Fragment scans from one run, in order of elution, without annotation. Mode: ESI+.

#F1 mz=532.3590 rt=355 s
532.358  1000
473.313  32
417.254  23
133.083  15
166.090  13
210.116  12
361.188  12
529.271  12
474.318  11
254.146  10

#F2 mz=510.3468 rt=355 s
510.345  1000
133.083  28
427.342  19
373.215  14
507.372  7
177.109  7
89.056  7
124.084  7
199.125  6
428.333  6

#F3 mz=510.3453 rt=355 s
510.345  1000
427.341  30
177.111  18
373.217  15
428.353  12
499.355  12
89.055  10
507.369  10
188.090  10
243.149  10

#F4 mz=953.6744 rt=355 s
953.674  1000
949.718  27
950.726  11
951.709  6
177.110  5
950.678  5

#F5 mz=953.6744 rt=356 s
953.674  1000
949.717  29
951.698  10
950.710  9
950.643  7
951.647  6
133.082  5

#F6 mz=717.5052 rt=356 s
186.123  1000
215.143  848
244.165  736
389.249  632
117.088  594
447.290  443
175.131  411
302.207  400
273.187  391
563.376  391

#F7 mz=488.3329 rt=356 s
488.330  1000
89.054  21
194.106  20
468.448  18
125.091  18
486.469  17
485.342  17
249.147  16
210.117  14
139.163  14

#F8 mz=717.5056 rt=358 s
713.980  1000
714.477  730
185.115  655
215.144  613
715.519  564
186.122  558
243.157  532
175.132  528
447.293  483
244.170  417

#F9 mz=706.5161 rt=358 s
365.135  1000
117.087  449
233.174  337
108.082  269
115.071  231
291.219  227
175.132  225
137.104  206
366.144  180
157.119  154

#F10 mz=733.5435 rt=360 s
733.543  1000

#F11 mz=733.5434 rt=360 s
733.544  1000
337.104  6

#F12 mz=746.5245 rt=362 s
186.123  1000
215.146  788
244.165  728
273.187  699
744.838  641
447.295  637
175.133  598
117.086  575
563.376  515
81.026  485

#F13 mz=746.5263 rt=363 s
186.122  1000
273.187  672
744.837  649
244.165  643
117.088  627
215.143  615
505.336  547
447.292  470
175.130  469
157.103  391

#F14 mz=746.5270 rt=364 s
186.123  1000
273.189  787
175.131  755
244.166  738
215.144  702
117.087  635
389.251  597
302.208  577
157.103  538
233.172  522

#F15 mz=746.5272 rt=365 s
186.123  1000
244.166  939
215.143  748
117.087  642
389.251  549
273.186  462
563.374  453
742.994  449
621.418  428
302.208  423

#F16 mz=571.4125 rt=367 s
569.442  1000
214.151  783
173.152  777
185.134  554
101.093  499
115.107  437
231.193  375
117.087  369
81.027  352
272.193  290

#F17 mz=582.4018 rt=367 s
582.401  1000
579.421  62
580.429  42
115.109  30
214.152  25
580.364  22
579.642  22
558.023  21
561.510  20
369.361  18

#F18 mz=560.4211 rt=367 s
117.086  1000
175.130  771
115.108  512
173.150  475
557.436  459
233.172  318
558.449  152
383.329  110
203.157  104
291.206  102

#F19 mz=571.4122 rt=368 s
569.440  1000
115.109  955
214.155  761
185.134  723
173.151  693
81.026  616
317.173  507
117.087  350
337.103  336
175.130  271

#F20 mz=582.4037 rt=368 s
582.403  1000
580.424  43
558.017  43
561.507  32
579.429  32
279.226  31
123.114  29
579.668  29
580.384  25
580.488  23

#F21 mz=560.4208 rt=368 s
117.087  1000
115.108  503
173.154  475
175.133  382
233.173  373
557.427  217
176.134  166
558.455  166
303.164  153
558.398  134

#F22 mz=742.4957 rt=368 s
742.494  1000
739.568  296
447.293  153
740.023  148
740.575  142
467.305  137
679.461  105
389.259  96
719.490  96
738.568  96

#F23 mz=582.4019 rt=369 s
582.404  1000
337.114  69
115.109  65
579.351  56
580.428  51
180.988  47
511.395  47
579.662  42
261.230  41
558.007  41

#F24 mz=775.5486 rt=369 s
273.188  1000
305.872  816
117.088  767
215.143  705
175.131  672
467.314  646
438.289  620
563.376  613
99.076  544
115.069  538

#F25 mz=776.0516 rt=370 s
186.122  1000
117.087  647
496.329  637
409.272  601
157.120  594
175.129  587
563.383  568
438.289  555
389.262  498
233.177  489

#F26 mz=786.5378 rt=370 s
786.539  1000
783.872  874
783.539  697
784.210  627
365.136  542
784.538  387
366.136  144
784.873  127
117.087  71
337.104  67

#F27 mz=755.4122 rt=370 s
337.105  1000
338.110  153
753.485  108
751.566  98
753.546  89
752.512  63
752.567  63
133.086  56
217.102  50
450.732  40

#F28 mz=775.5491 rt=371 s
186.124  1000
215.145  965
273.187  867
302.207  815
244.165  779
233.175  475
175.131  466
467.307  459
679.463  422
447.296  397

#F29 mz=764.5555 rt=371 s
117.088  1000
175.130  812
137.103  487
108.082  466
233.173  439
166.124  389
99.076  253
87.040  249
195.146  229
204.153  221

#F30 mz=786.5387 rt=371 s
786.539  1000
783.873  418
783.538  381
365.137  285
784.207  276
784.539  146
784.873  80
784.605  37
233.176  36
784.071  36

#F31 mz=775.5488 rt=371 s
215.143  1000
186.121  788
117.088  690
273.186  641
244.165  634
175.130  598
302.205  567
101.092  498
447.296  489
115.071  426

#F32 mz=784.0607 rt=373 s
365.132  1000
784.058  889
781.637  840
233.173  505
117.087  495
389.252  466
195.149  451
604.530  437
99.076  427
273.194  398

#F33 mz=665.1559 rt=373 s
117.086  1000
137.104  962
175.131  811
663.512  794
108.082  715
115.072  574
663.468  419
365.140  399
99.077  378
425.306  337

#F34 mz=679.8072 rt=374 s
365.136  1000
337.106  575
366.138  266
367.141  98
338.109  97
677.495  63
678.295  57
603.432  50
117.088  45
380.242  44

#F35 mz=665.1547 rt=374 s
175.133  1000
663.516  888
108.082  875
117.087  774
233.175  509
663.459  499
166.126  397
365.139  379
101.090  299
99.077  239

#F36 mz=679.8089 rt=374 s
365.137  1000
337.104  517
366.137  254
338.108  75
367.148  74
678.308  53
496.329  44
186.125  42
677.452  41
438.288  37

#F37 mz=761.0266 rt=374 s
175.131  1000
233.175  950
117.087  785
204.154  535
108.082  491
115.072  414
137.103  323
166.126  291
157.120  290
99.076  287

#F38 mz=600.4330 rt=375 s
214.154  1000
173.152  938
185.131  520
115.106  441
243.178  396
365.138  376
600.436  362
81.024  294
597.451  291
108.080  178

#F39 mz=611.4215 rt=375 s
611.427  1000
423.363  97
425.385  49
412.365  35
609.469  35
81.025  28
115.104  28
424.371  28
426.411  26
608.491  26

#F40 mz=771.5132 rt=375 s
771.517  1000
117.088  571
186.123  527
175.130  365
447.294  336
273.190  304
563.376  262
505.338  247
244.164  244
679.455  236

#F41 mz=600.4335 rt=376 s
173.152  1000
214.155  704
185.132  523
115.107  375
365.139  333
81.025  309
117.089  248
272.196  229
243.172  190
369.261  155

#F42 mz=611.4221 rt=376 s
611.425  1000
425.377  78
283.266  31
189.160  31
205.194  29
407.363  24
99.040  22
284.268  22
609.448  19
608.501  19

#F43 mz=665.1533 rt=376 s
175.130  1000
117.087  962
663.462  653
108.083  529
663.515  456
87.038  309
137.105  291
99.075  268
166.125  261
495.267  253

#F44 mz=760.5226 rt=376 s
175.132  1000
117.087  901
233.173  529
157.120  461
108.081  444
137.105  270
166.125  267
195.148  221
291.217  203
349.259  196

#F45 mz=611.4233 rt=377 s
611.423  1000
283.261  36
189.168  30
214.158  27
608.941  23
267.160  22
609.453  22
205.195  21
424.366  14
542.372  14

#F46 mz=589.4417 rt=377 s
117.086  1000
175.130  628
115.107  586
586.045  271
233.173  266
173.148  245
291.220  242
558.021  238
587.429  186
99.077  146

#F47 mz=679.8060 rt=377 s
365.136  1000
337.104  426
366.142  161
338.108  114
438.288  67
409.268  60
367.144  51
496.338  50
206.136  42
157.103  38

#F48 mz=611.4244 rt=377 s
611.423  1000
423.367  46
609.467  41
117.088  32
608.498  26
609.534  26
101.092  26
108.082  26
243.179  24
81.027  23

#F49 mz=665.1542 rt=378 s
117.087  1000
175.131  688
663.456  604
108.082  546
551.322  449
87.040  426
99.075  379
233.178  313
663.518  290
137.104  284

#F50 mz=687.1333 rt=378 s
687.138  1000
685.434  270
175.130  167
117.089  114
684.466  83
666.646  74
244.164  72
349.189  72
467.307  72
137.102  67

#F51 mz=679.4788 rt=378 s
365.135  1000
337.105  494
366.138  314
338.107  135
438.287  95
117.087  73
438.793  56
380.246  55
409.775  55
677.506  55

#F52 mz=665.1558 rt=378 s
663.451  1000
117.087  957
175.130  952
108.082  687
166.126  598
233.175  578
607.392  513
99.075  420
291.218  417
115.070  415

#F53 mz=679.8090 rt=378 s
365.136  1000
337.103  363
366.137  238
338.104  85
367.143  59
438.285  56
117.087  50
525.354  47
286.855  40
467.306  38

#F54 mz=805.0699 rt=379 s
244.165  1000
273.186  888
302.205  665
186.122  658
215.140  596
331.226  449
175.132  430
803.556  420
157.119  416
115.070  397

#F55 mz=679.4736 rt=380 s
365.136  1000
337.104  383
366.140  238
338.109  119
267.179  91
247.829  89
467.307  84
175.129  79
157.122  74
117.085  71

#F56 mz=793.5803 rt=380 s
233.172  1000
117.088  912
175.130  696
291.217  650
137.104  560
108.082  514
145.120  514
204.152  470
262.196  455
166.127  442

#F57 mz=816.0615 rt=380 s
816.062  1000
814.550  295
813.569  42
813.648  37
813.081  34
175.131  34
814.070  34
447.296  33
117.086  33
108.079  29

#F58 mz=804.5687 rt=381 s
273.186  1000
244.166  929
117.087  848
186.123  746
215.145  729
737.503  639
389.255  625
447.293  596
621.420  584
175.130  541

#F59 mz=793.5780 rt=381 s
233.174  1000
117.087  979
175.131  820
115.072  551
262.196  544
137.104  507
108.082  463
204.152  398
291.213  315
166.126  314

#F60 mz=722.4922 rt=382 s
663.454  1000
607.391  451
664.458  450
551.330  303
495.265  248
608.393  182
685.441  142
552.331  107
665.459  90
439.203  70

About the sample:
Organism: Homo sapiens
Mass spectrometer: maXis
Run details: clinical group: healthy; material: skin
Dataset: DrugMetabolism
